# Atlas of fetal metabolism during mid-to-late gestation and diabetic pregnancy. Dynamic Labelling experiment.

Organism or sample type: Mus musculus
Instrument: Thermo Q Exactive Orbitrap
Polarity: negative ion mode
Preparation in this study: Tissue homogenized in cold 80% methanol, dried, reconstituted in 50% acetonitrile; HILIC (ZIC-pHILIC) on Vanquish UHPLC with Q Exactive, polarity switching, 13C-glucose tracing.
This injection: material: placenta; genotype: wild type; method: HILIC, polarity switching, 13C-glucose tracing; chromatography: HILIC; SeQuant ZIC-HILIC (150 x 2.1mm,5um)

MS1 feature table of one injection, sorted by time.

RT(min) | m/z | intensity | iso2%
2.32 | 99.9243 | 3.2e4 | -
2.32 | 192.0323 | 1.7e4 | -
2.32 | 286.9242 | 1.7e4 | -
2.32 | 197.0919 | 1.5e4 | -
2.32 | 248.9723 | 1.5e4 | -
2.32 | 166.0624 | 1.3e4 | -
2.32 | 218.0910 | 1.0e4 | -
2.32 | 96.9683 | 9.2e3 | -
2.37 | 177.0213 | 4.6e4 | -
2.37 | 231.0763 | 1.8e4 | -
2.37 | 193.0492 | 1.4e4 | -
2.42 | 202.0497 | 1.6e5 | -
2.42 | 248.0532 | 2.5e4 | -
2.42 | 458.8251 | 2.1e4 | -
2.42 | 203.0184 | 2.0e4 | -
2.42 | 227.0557 | 1.4e4 | -
2.42 | 296.0811 | 1.0e4 | -
2.42 | 328.1671 | 9.5e3 | -
2.48 | 114.9348 | 6.3e4 | -
2.48 | 123.9006 | 4.4e4 | -
2.48 | 352.8607 | 4.3e4 | -
2.48 | 196.0638 | 3.3e4 | -
2.48 | 116.9329 | 2.6e4 | -
2.48 | 252.0869 | 2.3e4 | -
2.48 | 369.9683 | 2.1e4 | -
2.48 | 132.8664 | 1.7e4 | -
2.48 | 332.0577 | 1.3e4 | -
2.48 | 108.0440 | 1.1e4 | -
2.48 | 220.0601 | 1.0e4 | -
2.53 | 188.0010 | 9.8e4 | -
2.53 | 246.0562 | 6.9e4 | -
2.53 | 286.8896 | 5.6e4 | -
2.53 | 224.0118 | 3.2e4 | -
2.53 | 392.8535 | 3.1e4 | -
2.53 | 329.9761 | 2.0e4 | -
2.53 | 169.0161 | 1.9e4 | -
2.53 | 302.8634 | 1.1e4 | -
2.53 | 146.9860 | 1.0e4 | -
2.59 | 246.8970 | 9.9e4 | -
2.59 | 241.0819 | 5.5e4 | -
2.59 | 277.0588 | 5.3e4 | -
2.59 | 180.9249 | 5.1e4 | -
2.59 | 233.0113 | 2.5e4 | -
2.59 | 198.0396 | 2.5e4 | -
2.59 | 279.0558 | 1.9e4 | -
2.59 | 295.8896 | 1.7e4 | -
2.59 | 435.9399 | 1.5e4 | -
2.59 | 354.8580 | 1.5e4 | -
2.59 | 263.0641 | 1.4e4 | -
2.59 | 307.1653 | 1.4e4 | -
2.64 | 133.9903 | 3.1e4 | -
2.64 | 248.8941 | 3.1e4 | -
2.64 | 164.9850 | 2.7e4 | -
2.64 | 203.9960 | 2.4e4 | -
2.64 | 205.0341 | 2.1e4 | -
2.64 | 92.9266 | 1.9e4 | -
2.64 | 182.9220 | 1.8e4 | -
2.64 | 189.9254 | 1.5e4 | -
2.64 | 118.9503 | 1.2e4 | -
2.64 | 262.8711 | 1.1e4 | -
2.64 | 297.0460 | 9.6e3 | -
2.64 | 94.9761 | 9.3e3 | -
2.64 | 368.8347 | 8.4e3 | -
2.64 | 150.8882 | 8.3e3 | -
2.70 | 203.0008 | 5.1e4 | -
2.70 | 288.8867 | 2.2e4 | -
2.70 | 94.9237 | 1.4e4 | -
2.70 | 226.0088 | 1.3e4 | -
2.70 | 226.0473 | 1.1e4 | -
2.70 | 150.0004 | 1.1e4 | -
2.70 | 331.2663 | 1.1e4 | -
2.70 | 208.9334 | 1.0e4 | -
2.70 | 498.8172 | 1.0e4 | -
2.70 | 238.8838 | 9.8e3 | -
2.70 | 235.1804 | 8.1e3 | -
2.75 | 417.1785 | 2.3e4 | -
2.75 | 136.9900 | 2.1e4 | -
2.75 | 190.0360 | 1.4e4 | -
2.75 | 74.9605 | 1.1e4 | -
2.75 | 124.0390 | 9.3e3 | -
2.81 | 151.0499 | 3.3e4 | -
2.81 | 232.9965 | 1.6e4 | -
2.81 | 189.9699 | 1.4e4 | -
2.81 | 475.9324 | 1.1e4 | -
2.86 | 179.0337 | 5.9e4 | -
2.86 | 107.0488 | 4.9e4 | -
2.86 | 163.0169 | 2.2e4 | -
2.86 | 153.9930 | 1.4e4 | -
2.91 | 132.0110 | 1.5e5 | -
2.91 | 211.0147 | 3.1e4 | -
2.91 | 113.0342 | 3.1e4 | -
2.91 | 325.1064 | 3.0e4 | -
2.91 | 136.0059 | 3.0e4 | -
2.91 | 168.9979 | 2.5e4 | -
2.91 | 208.0274 | 2.5e4 | -
2.91 | 150.9874 | 2.0e4 | -
2.91 | 225.0871 | 1.7e4 | -
2.91 | 195.0320 | 1.6e4 | -
2.91 | 160.0059 | 1.3e4 | -
2.91 | 158.1172 | 1.2e4 | -
2.91 | 264.1594 | 8.3e3 | -
2.97 | 163.0387 | 1.7e5 | -
2.97 | 155.0448 | 1.3e5 | -
2.97 | 88.0390 | 7.6e4 | -
2.97 | 119.0488 | 7.4e4 | -
2.97 | 180.0402 | 3.0e4 | -
2.97 | 144.0288 | 2.1e4 | -
2.97 | 111.0550 | 2.0e4 | -
2.97 | 173.0918 | 2.0e4 | -
2.97 | 215.0661 | 1.8e4 | -
2.97 | 121.0644 | 1.3e4 | -
2.97 | 191.0285 | 1.2e4 | -
2.97 | 175.0600 | 1.2e4 | -
3.02 | 263.0432 | 1.0e5 | -
3.02 | 180.0323 | 6.8e4 | -
3.02 | 265.0402 | 3.6e4 | -
3.02 | 153.0178 | 2.0e4 | -
3.02 | 281.0884 | 1.4e4 | -
3.02 | 309.1116 | 1.2e4 | -
3.02 | 118.0032 | 1.2e4 | -
3.02 | 124.0502 | 9.8e3 | -
3.02 | 174.0757 | 9.2e3 | -
3.02 | 224.0553 | 8.3e3 | -
3.08 | 227.0661 | 1.7e5 | -
3.08 | 231.0434 | 5.2e4 | -
3.08 | 184.0602 | 3.3e4 | -
3.08 | 262.0663 | 2.2e4 | -
3.08 | 289.0409 | 1.9e4 | -
3.08 | 135.0283 | 1.2e4 | -
3.08 | 368.0299 | 1.1e4 | -
3.13 | 187.9985 | 6.5e4 | -
3.13 | 185.0554 | 6.5e4 | -
3.13 | 189.0027 | 6.0e4 | -
3.13 | 255.0877 | 3.9e4 | -
3.13 | 133.0490 | 2.6e4 | -
3.13 | 203.1025 | 2.3e4 | -
3.13 | 194.0963 | 2.2e4 | -
3.13 | 190.0167 | 2.1e4 | -
3.13 | 166.0240 | 1.7e4 | -
3.13 | 253.1296 | 1.4e4 | -
3.13 | 174.0548 | 1.3e4 | -
3.13 | 333.9559 | 1.1e4 | -
3.13 | 196.1330 | 1.0e4 | -
3.19 | 129.0178 | 9.3e4 | -
3.19 | 238.0862 | 6.4e4 | 74
3.19 | 222.9906 | 5.6e4 | -
3.19 | 293.9635 | 1.4e4 | -
3.24 | 190.0708 | 1.2e5 | -
3.24 | 135.0437 | 6.5e4 | -
3.24 | 149.0455 | 5.3e4 | -
3.24 | 215.1278 | 3.2e4 | -
3.24 | 159.0285 | 2.7e4 | -
3.24 | 126.9035 | 2.7e4 | -
3.24 | 100.0026 | 2.0e4 | -
3.24 | 258.0765 | 1.8e4 | -
3.24 | 227.9911 | 1.7e4 | -
3.24 | 167.0160 | 1.5e4 | -
3.24 | 233.0395 | 1.5e4 | -
3.24 | 291.1990 | 1.4e4 | -
3.24 | 208.0602 | 1.3e4 | -
3.24 | 131.0336 | 1.1e4 | -
3.24 | 161.0441 | 1.0e4 | -
3.24 | 105.0543 | 8.4e3 | -
3.29 | 312.0101 | 1.1e5 | -
3.29 | 118.0396 | 2.7e4 | -
3.29 | 107.0236 | 2.7e4 | -
3.29 | 148.0501 | 2.2e4 | -
3.29 | 82.0284 | 1.9e4 | -
3.29 | 81.0444 | 1.8e4 | -
3.29 | 121.0505 | 1.8e4 | -
3.29 | 261.0540 | 1.1e4 | -
3.29 | 335.8987 | 9.8e3 | -
3.35 | 84.9499 | 1.7e5 | -
3.35 | 151.0110 | 6.3e4 | -
3.35 | 203.0313 | 2.8e4 | -
3.35 | 310.1147 | 1.9e4 | -
3.35 | 199.9986 | 1.4e4 | -
3.40 | 89.0324 | 1.2e5 | -
3.40 | 201.0563 | 9.1e4 | -
3.40 | 89.0146 | 7.8e4 | -
3.40 | 145.9821 | 3.6e4 | -
3.40 | 327.0838 | 3.2e4 | -
3.40 | 288.0705 | 3.0e4 | -
3.40 | 89.0002 | 3.0e4 | -
3.40 | 481.9625 | 2.6e4 | -
3.40 | 224.0819 | 2.3e4 | -
3.40 | 230.1135 | 2.1e4 | -
3.40 | 208.0966 | 1.9e4 | -
3.40 | 156.0110 | 1.8e4 | -
3.40 | 426.9740 | 1.8e4 | -
3.40 | 248.0791 | 1.6e4 | -
3.46 | 71.0124 | 1.4e5 | -
3.46 | 171.9590 | 6.2e4 | -
3.46 | 107.0349 | 5.4e4 | -
3.46 | 166.9560 | 3.2e4 | -
3.46 | 138.9400 | 2.9e4 | -
3.46 | 150.0658 | 2.6e4 | -
3.46 | 200.0600 | 2.5e4 | -
3.46 | 207.0861 | 2.4e4 | -
3.46 | 130.9298 | 2.2e4 | -
3.46 | 328.1544 | 2.0e4 | -
3.46 | 133.0298 | 1.9e4 | -
3.46 | 133.0644 | 1.8e4 | -
3.46 | 375.1584 | 1.7e4 | -
3.46 | 277.1833 | 1.6e4 | -
3.46 | 255.0389 | 1.6e4 | -
3.46 | 219.1127 | 1.6e4 | -
3.46 | 359.8691 | 1.5e4 | -
3.51 | 270.9744 | 5.7e4 | -
3.51 | 310.8766 | 5.4e4 | -
3.51 | 350.8688 | 4.8e4 | -
3.51 | 114.9347 | 4.6e4 | -
3.51 | 321.0103 | 4.3e4 | -
3.51 | 359.1236 | 3.9e4 | -
3.51 | 213.0633 | 3.2e4 | -
3.51 | 168.0804 | 2.6e4 | -
3.51 | 288.9851 | 2.5e4 | -
3.51 | 109.9406 | 2.0e4 | -
3.51 | 695.8732 | 1.8e4 | -
3.51 | 331.2661 | 1.7e4 | -
3.51 | 466.9666 | 1.5e4 | -
3.57 | 115.0190 | 1.1e5 | -
3.57 | 244.9047 | 7.1e4 | -
3.57 | 237.9311 | 6.1e4 | -
3.57 | 80.0103 | 6.0e4 | -
3.57 | 145.0128 | 4.3e4 | -
3.57 | 114.0228 | 4.1e4 | -
3.57 | 350.1081 | 4.1e4 | -
3.57 | 272.0178 | 3.8e4 | -
3.57 | 167.0524 | 3.3e4 | -
3.57 | 251.1127 | 3.0e4 | -
3.57 | 197.0303 | 3.0e4 | -
3.57 | 96.0077 | 2.3e4 | -
3.57 | 312.1711 | 2.2e4 | -
3.57 | 260.1283 | 2.0e4 | -
3.57 | 293.8978 | 1.8e4 | -
3.57 | 250.1440 | 1.8e4 | -
3.57 | 269.1023 | 1.7e4 | -
3.57 | 242.1751 | 1.7e4 | -
3.57 | 234.1570 | 1.7e4 | -
3.57 | 291.1991 | 1.6e4 | -
3.57 | 256.0930 | 1.5e4 | -
3.62 | 73.0281 | 9.1e4 | -
3.62 | 215.0460 | 8.5e4 | -
3.62 | 204.9120 | 7.5e4 | -
3.62 | 192.9967 | 4.9e4 | -
3.62 | 317.1244 | 4.4e4 | -
3.62 | 185.1105 | 4.4e4 | -
3.62 | 352.8609 | 3.1e4 | -
3.62 | 222.0292 | 3.1e4 | -
3.62 | 361.0027 | 2.9e4 | -
3.62 | 198.9530 | 2.8e4 | -
3.62 | 449.8590 | 2.2e4 | -
3.62 | 302.0651 | 2.2e4 | -
3.62 | 248.0531 | 2.1e4 | -
3.62 | 162.0217 | 1.8e4 | -
3.62 | 300.1112 | 1.6e4 | -
3.67 | 328.0441 | 5.4e4 | -
3.67 | 199.0147 | 5.4e4 | -
3.67 | 298.9884 | 4.7e4 | -
3.67 | 166.9923 | 4.4e4 | -
3.67 | 223.0383 | 4.2e4 | -
3.67 | 202.0710 | 3.2e4 | -
3.67 | 196.0639 | 2.6e4 | -
3.67 | 236.1042 | 2.4e4 | -
3.67 | 121.0505 | 2.2e4 | -
3.67 | 316.1754 | 1.3e4 | -
3.73 | 143.0447 | 7.9e4 | -
3.73 | 251.0776 | 3.9e4 | -
3.73 | 392.8535 | 2.4e4 | -
3.73 | 220.9966 | 2.4e4 | -
3.73 | 159.0284 | 2.2e4 | -
3.73 | 329.9762 | 1.7e4 | -
3.73 | 182.9221 | 1.3e4 | -
3.73 | 120.9950 | 1.0e4 | -
3.78 | 79.9555 | 7.5e4 | -
3.78 | 360.0702 | 5.0e4 | -
3.78 | 106.9794 | 4.1e4 | -
3.78 | 308.1242 | 3.2e4 | -
3.78 | 219.0764 | 3.0e4 | -
3.78 | 319.9399 | 2.5e4 | -
3.78 | 153.0004 | 2.3e4 | -
3.78 | 235.0383 | 1.8e4 | -
3.78 | 276.0175 | 1.6e4 | -
3.78 | 385.9115 | 1.5e4 | -
3.78 | 138.0545 | 1.4e4 | -
3.84 | 173.9828 | 1.7e5 | -
3.84 | 236.9788 | 8.6e4 | -
3.84 | 204.0628 | 7.2e4 | -
3.84 | 213.9755 | 4.7e4 | -
3.84 | 279.9477 | 3.3e4 | -
3.84 | 152.0060 | 2.3e4 | -
3.84 | 415.1821 | 1.4e4 | -
3.84 | 72.0077 | 1.4e4 | -
3.84 | 125.8989 | 1.3e4 | -
3.84 | 189.9253 | 1.2e4 | -
3.84 | 213.1485 | 1.0e4 | -
3.84 | 132.8664 | 9.8e3 | -
3.89 | 306.0569 | 7.0e4 | -
3.89 | 159.0761 | 5.7e4 | -
3.89 | 185.0919 | 1.7e4 | -
3.89 | 94.9761 | 9.9e3 | -
3.95 | 190.0085 | 3.0e4 | -
3.95 | 110.0346 | 2.9e4 | -
3.95 | 265.1185 | 1.4e4 | -
3.95 | 237.0906 | 1.3e4 | -
3.95 | 166.0624 | 1.0e4 | -
3.95 | 144.0652 | 1.0e4 | -
3.95 | 253.2164 | 9.1e3 | -
3.95 | 262.8711 | 7.6e3 | -
4.00 | 155.0084 | 1.6e5 | -
4.00 | 217.0818 | 1.5e5 | -
4.00 | 265.0434 | 9.9e4 | -
4.00 | 246.8970 | 7.4e4 | -
4.00 | 218.1022 | 6.0e4 | -
4.00 | 305.0358 | 4.2e4 | -
4.00 | 246.0562 | 4.0e4 | -
4.00 | 173.0077 | 4.0e4 | -
4.00 | 180.9248 | 4.0e4 | -
4.00 | 200.0553 | 3.0e4 | -
4.00 | 322.1133 | 2.6e4 | -
4.00 | 196.0715 | 2.5e4 | -
4.00 | 224.0117 | 2.5e4 | -
4.00 | 371.0071 | 2.4e4 | -
4.00 | 248.8941 | 2.4e4 | -
4.00 | 176.0552 | 1.6e4 | -
4.00 | 280.0769 | 1.2e4 | -
4.00 | 175.0113 | 1.1e4 | -
4.00 | 136.0059 | 1.1e4 | -
4.00 | 354.8581 | 1.0e4 | -
4.00 | 191.1064 | 9.6e3 | -
4.00 | 302.0586 | 9.4e3 | -
4.00 | 92.9266 | 9.0e3 | -
4.00 | 226.0088 | 8.7e3 | -
4.05 | 173.9855 | 9.2e4 | -
4.05 | 195.0433 | 6.6e4 | -
4.05 | 134.8933 | 4.6e4 | -
4.05 | 296.0990 | 4.6e4 | -
4.05 | 194.9046 | 4.6e4 | -
4.05 | 189.0868 | 4.3e4 | -
4.05 | 110.0233 | 3.5e4 | -
4.05 | 267.0590 | 1.9e4 | -
4.05 | 117.9273 | 1.6e4 | -
4.05 | 413.1665 | 1.6e4 | -
4.05 | 136.8902 | 1.6e4 | -
4.05 | 411.1259 | 1.3e4 | -
4.05 | 168.0651 | 1.2e4 | -
4.05 | 128.0384 | 1.2e4 | -
4.05 | 248.9725 | 9.9e3 | -
4.11 | 245.0769 | 1.2e5 | -
4.11 | 198.1123 | 7.6e4 | -
4.11 | 140.9848 | 4.7e4 | -
4.11 | 135.0648 | 2.6e4 | -
4.11 | 447.2080 | 2.5e4 | -
4.11 | 214.9705 | 2.0e4 | -
4.11 | 174.0396 | 1.4e4 | -
4.11 | 223.1076 | 1.0e4 | -
4.16 | 404.1295 | 9.4e4 | -
4.16 | 150.0158 | 9.3e4 | -
4.16 | 197.0044 | 7.9e4 | -
4.16 | 144.0288 | 5.3e4 | -
4.16 | 91.0386 | 4.8e4 | -
4.16 | 262.9765 | 4.7e4 | -
4.16 | 218.0190 | 4.2e4 | -
4.16 | 253.0490 | 3.9e4 | -
4.16 | 302.9689 | 3.9e4 | -
4.16 | 236.9971 | 3.6e4 | -
4.16 | 390.1144 | 2.9e4 | -
4.16 | 136.0268 | 2.8e4 | -
4.16 | 206.0048 | 2.6e4 | -
4.16 | 134.0219 | 2.5e4 | -
4.16 | 139.0498 | 2.3e4 | -
4.16 | 281.0535 | 2.2e4 | -
4.16 | 368.9403 | 2.2e4 | -
4.16 | 324.0737 | 1.7e4 | -
4.16 | 209.0531 | 1.7e4 | -
4.16 | 92.0240 | 1.4e4 | -
4.16 | 401.9368 | 1.3e4 | -
4.16 | 185.0555 | 1.2e4 | -
4.16 | 227.1643 | 9.9e3 | -
4.22 | 168.0263 | 9.5e4 | -
4.22 | 343.1109 | 6.3e4 | -
4.22 | 313.1371 | 5.9e4 | -
4.22 | 126.0182 | 4.7e4 | -
4.22 | 255.9806 | 3.2e4 | -
4.22 | 295.9730 | 2.8e4 | -
4.22 | 208.0191 | 2.7e4 | -
4.22 | 182.0116 | 2.6e4 | -
4.22 | 329.0954 | 2.2e4 | -
4.22 | 273.9913 | 1.8e4 | -
4.22 | 361.9446 | 1.6e4 | -
4.22 | 220.0162 | 1.6e4 | -
4.22 | 210.0431 | 1.4e4 | -
4.22 | 190.0707 | 1.3e4 | -
4.22 | 184.0602 | 9.1e3 | -
4.27 | 190.0496 | 1.7e5 | -
4.27 | 74.0233 | 1.2e5 | -
4.27 | 187.0711 | 1.1e5 | -
4.27 | 144.0440 | 1.0e5 | -
4.27 | 130.0801 | 7.2e4 | -
